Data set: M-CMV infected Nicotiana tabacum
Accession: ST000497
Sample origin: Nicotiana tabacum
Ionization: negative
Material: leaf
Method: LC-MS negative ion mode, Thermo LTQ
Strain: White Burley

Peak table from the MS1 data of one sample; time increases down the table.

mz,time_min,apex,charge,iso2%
250.4,6.06,1.5e3,-,-
952.5,6.06,1.4e3,-,-
341.4,6.06,1.4e3,-,-
689.2,6.06,1.3e3,-,-
914.5,6.06,1.1e3,-,-
631.8,6.06,9.3e2,-,-
802.7,6.06,8.2e2,-,-
765.6,6.06,3.9e3,-,-
343.4,6.06,1.8e3,-,-
352.4,6.06,1.7e3,-,-
920.6,6.06,1.7e3,-,-
407.7,6.06,1.5e3,-,-
298.4,6.06,1.2e3,-,-
700.8,6.06,1.1e3,-,-
291.5,6.06,1.0e3,-,-
126.0,6.06,8.8e2,-,-
387.4,6.06,7.2e2,-,-
666.8,6.07,3.3e3,-,-
364.5,6.07,2.8e3,1,-
648.9,6.07,2.3e3,-,-
381.5,6.07,2.1e3,-,-
394.5,6.07,1.7e3,-,-
680.9,6.07,1.3e3,-,-
623.6,6.07,1.2e3,-,-
567.6,6.07,1.1e3,-,-
423.5,6.08,4.7e3,1,-
967.2,6.08,4.0e3,-,-
927.5,6.08,3.0e3,-,-
859.4,6.08,2.9e3,-,-
372.6,6.08,2.3e3,-,-
669.6,6.08,2.2e3,-,-
315.1,6.08,2.1e3,-,-
848.4,6.08,1.9e3,-,-
515.5,6.08,1.8e3,-,-
265.4,6.08,1.7e3,-,-
634.8,6.08,1.6e3,-,-
169.1,6.08,1.6e3,-,-
443.4,6.08,1.4e3,-,-
139.1,6.08,1.4e3,-,-
452.7,6.08,1.3e3,-,-
663.8,6.08,1.3e3,-,-
676.8,6.08,1.2e3,-,-
545.6,6.08,1.1e3,-,-
968.5,6.09,3.2e3,-,-
825.7,6.09,2.9e3,-,-
388.9,6.09,2.8e3,-,-
861.6,6.09,2.6e3,1,-
577.3,6.09,2.1e3,-,-
804.6,6.09,1.2e3,-,-
384.7,6.09,1.1e3,-,-
438.7,6.09,9.9e2,-,-
369.5,6.09,9.1e2,-,-
580.7,6.09,8.4e2,-,-
392.7,6.09,7.8e2,-,-
703.4,6.10,2.5e3,-,-
520.6,6.10,1.8e3,-,-
903.5,6.10,1.6e3,-,-
428.8,6.10,1.5e3,-,-
726.7,6.10,1.5e3,-,-
390.4,6.10,1.2e3,-,-
620.0,6.10,1.1e3,-,-
841.5,6.10,1.1e3,-,-
529.6,6.10,9.2e2,-,-
547.6,6.10,8.4e2,-,-
731.3,6.10,3.3e3,-,-
668.4,6.10,2.6e3,-,-
395.4,6.10,2.3e3,-,-
641.8,6.10,1.9e3,-,-
578.6,6.10,1.7e3,-,-
610.9,6.10,9.0e2,-,-
251.3,6.10,8.8e2,-,-
853.8,6.11,4.4e3,1,-
953.0,6.11,2.4e3,-,-
439.7,6.11,2.2e3,-,-
826.8,6.11,1.9e3,-,-
215.2,6.11,1.2e3,-,-
465.7,6.11,7.4e2,-,-
409.5,6.12,4.5e3,1,-
912.4,6.12,3.8e3,-,-
172.3,6.12,3.6e3,-,-
763.8,6.12,3.2e3,-,-
493.6,6.12,2.3e3,-,-
898.4,6.12,2.1e3,1,-
965.4,6.12,1.4e3,-,-
174.0,6.12,1.3e3,-,-
298.6,6.12,8.8e2,-,-
377.3,6.12,7.1e2,-,-
367.4,6.12,4.7e3,1,-
891.2,6.12,2.7e3,-,-
642.9,6.12,2.6e3,-,-
395.0,6.12,2.5e3,-,-
144.1,6.12,2.1e3,-,-
651.7,6.12,1.9e3,-,-
270.4,6.12,1.5e3,-,-
830.5,6.12,1.5e3,-,-
704.1,6.12,1.5e3,-,-
640.8,6.12,1.2e3,-,-
382.8,6.12,1.0e3,-,-
588.6,6.12,1.0e3,-,-
453.6,6.12,7.3e2,-,-
